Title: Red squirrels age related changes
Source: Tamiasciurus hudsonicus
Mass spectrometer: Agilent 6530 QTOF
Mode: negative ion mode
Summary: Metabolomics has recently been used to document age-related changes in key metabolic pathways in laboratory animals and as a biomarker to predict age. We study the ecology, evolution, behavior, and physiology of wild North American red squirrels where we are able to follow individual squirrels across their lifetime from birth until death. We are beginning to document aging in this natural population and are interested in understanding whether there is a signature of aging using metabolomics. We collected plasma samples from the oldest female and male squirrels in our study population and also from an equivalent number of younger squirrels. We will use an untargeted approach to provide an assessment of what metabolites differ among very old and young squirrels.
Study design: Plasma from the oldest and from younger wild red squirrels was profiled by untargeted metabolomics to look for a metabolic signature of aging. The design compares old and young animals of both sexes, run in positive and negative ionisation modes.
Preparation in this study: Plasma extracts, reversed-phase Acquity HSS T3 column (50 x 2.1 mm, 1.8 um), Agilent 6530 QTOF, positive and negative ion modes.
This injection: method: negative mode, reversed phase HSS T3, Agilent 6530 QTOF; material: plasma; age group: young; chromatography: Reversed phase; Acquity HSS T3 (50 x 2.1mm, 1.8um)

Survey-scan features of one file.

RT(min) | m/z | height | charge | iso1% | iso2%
20.47 | 315.197 | 1.6e3 | - | - | -
20.50 | 567.316 | 3.4e3 | 1 | 39 | 9
20.51 | 475.306 | 3.9e3 | 1 | 34 | -
20.51 | 134.865 | 1.6e3 | - | - | -
20.52 | 217.866 | 1.3e3 | - | - | -
20.52 | 257.819 | 1.5e3 | - | - | -
20.52 | 347.188 | 1.4e3 | - | - | -
20.52 | 527.181 | 1.2e3 | - | - | -
20.53 | 455.183 | 3.4e3 | 1 | 25 | 35
20.53 | 433.202 | 3.0e3 | 1 | 25 | 50
20.53 | 795.454 | 1.7e3 | 1 | 43 | -
20.55 | 557.204 | 2.9e3 | 1 | 41 | -
20.56 | 627.376 | 2.2e3 | 1 | 47 | -
20.56 | 146.934 | 1.2e3 | - | - | -
20.57 | 233.861 | 1.7e3 | - | - | -
20.57 | 805.508 | 1.3e3 | 1 | 48 | -
20.58 | 611.242 | 1.5e3 | 1 | 30 | -
20.59 | 543.255 | 4.8e3 | - | - | -
20.59 | 467.239 | 3.2e3 | 1 | 30 | -
20.59 | 537.239 | 3.1e3 | 1 | 37 | -
20.59 | 532.146 | 2.5e3 | - | - | -
20.59 | 534.144 | 1.5e3 | - | - | -
20.59 | 605.226 | 1.4e3 | - | - | -
20.59 | 527.202 | 1.4e3 | - | - | -
20.59 | 552.203 | 1.2e3 | 1 | 42 | -
20.60 | 837.550 | 5.6e3 | 1 | 56 | 17
20.60 | 466.241 | 2.5e3 | - | - | -
20.60 | 503.269 | 1.8e3 | 1 | 31 | -
20.60 | 507.204 | 1.7e3 | 1 | 46 | -
20.60 | 531.299 | 1.3e3 | 1 | 46 | -
20.60 | 289.125 | 1.2e3 | - | - | -
20.61 | 725.497 | 1.4e3 | 1 | 42 | -
20.62 | 623.378 | 2.2e3 | 1 | 34 | -
20.62 | 317.212 | 3.2e3 | 1 | 24 | -
20.65 | 425.129 | 1.4e3 | - | - | -
20.66 | 219.848 | 1.4e3 | - | - | -
20.67 | 335.224 | 2.2e3 | 1 | 29 | -
20.68 | 235.858 | 1.5e3 | - | - | -
20.70 | 437.289 | 2.2e3 | 1 | 29 | -
20.70 | 483.333 | 1.2e3 | - | - | -
20.70 | 459.272 | 1.2e3 | - | - | -
20.71 | 423.274 | 1.8e3 | 1 | 37 | -
20.72 | 377.271 | 2.1e3 | 1 | 35 | -
20.76 | 287.612 | 1.3e3 | - | - | -
20.77 | 537.306 | 3.0e3 | 1 | 38 | -
20.77 | 119.908 | 2.2e3 | - | - | -
20.79 | 255.822 | 1.2e3 | - | - | -
20.81 | 315.198 | 2.0e3 | - | - | -
20.82 | 441.212 | 1.3e3 | - | - | -
20.82 | 310.932 | 1.1e3 | - | - | -
20.83 | 444.333 | 4.7e3 | 1 | 28 | -
20.83 | 125.873 | 1.2e3 | - | - | -
20.84 | 203.885 | 1.1e3 | - | - | -
20.85 | 217.867 | 1.3e3 | - | - | -
20.86 | 174.955 | 7.5e3 | - | - | -
20.86 | 180.973 | 3.0e3 | - | - | -
20.86 | 253.180 | 2.5e3 | - | - | -
20.86 | 383.239 | 1.2e3 | - | - | -
20.87 | 242.944 | 2.2e3 | - | - | -
20.87 | 448.306 | 1.4e3 | 1 | 40 | -
20.87 | 635.345 | 1.6e3 | 1 | 53 | -
20.88 | 134.864 | 1.5e3 | - | - | -
20.89 | 361.223 | 3.7e3 | 1 | 24 | -
20.89 | 163.897 | 2.7e3 | - | - | -
20.90 | 146.932 | 1.3e3 | - | - | -
20.92 | 255.824 | 1.3e3 | - | - | -
20.93 | 102.956 | 2.4e3 | - | - | -
20.93 | 269.839 | 1.3e3 | - | - | -
20.94 | 421.180 | 1.6e3 | - | - | -
20.95 | 385.203 | 3.5e3 | 1 | 34 | -
20.97 | 481.274 | 2.0e3 | 1 | 33 | 49
20.97 | 513.284 | 1.6e3 | 1 | 34 | -
20.97 | 329.233 | 2.3e3 | 1 | 28 | -
20.99 | 498.285 | 1.8e3 | - | - | -
21.01 | 241.181 | 4.1e3 | 1 | 21 | -
21.01 | 146.935 | 1.3e3 | - | - | -
21.02 | 465.321 | 2.4e3 | 1 | 40 | -
21.02 | 443.257 | 2.3e3 | 1 | 26 | -
21.02 | 313.181 | 1.7e3 | - | - | -
21.05 | 301.156 | 1.5e3 | - | - | -
21.07 | 144.923 | 6.0e3 | - | - | -
21.07 | 288.620 | 4.1e3 | - | - | -
21.09 | 173.926 | 2.2e3 | - | - | -
21.10 | 473.276 | 1.8e3 | 1 | 31 | -
21.11 | 379.250 | 2.0e3 | 1 | 42 | 23
21.11 | 913.477 | 1.7e3 | 1 | 45 | -
21.12 | 465.294 | 1.4e3 | 1 | 26 | -
21.13 | 289.122 | 1.5e3 | - | - | -
21.17 | 559.219 | 2.8e3 | 1 | 33 | -
21.17 | 467.228 | 2.6e3 | - | - | -
21.18 | 435.124 | 1.1e3 | - | - | -
21.22 | 317.211 | 5.8e3 | 1 | 28 | -
21.22 | 385.201 | 1.3e3 | - | - | -
21.23 | 269.212 | 3.8e3 | 1 | 25 | -
21.23 | 331.189 | 1.3e3 | - | - | -
21.25 | 458.313 | 4.1e3 | - | - | -
21.26 | 305.180 | 2.0e3 | - | - | -
21.26 | 114.056 | 1.2e3 | - | - | -
21.27 | 593.369 | 3.5e3 | 1 | 32 | -
21.27 | 459.315 | 1.5e3 | - | - | -
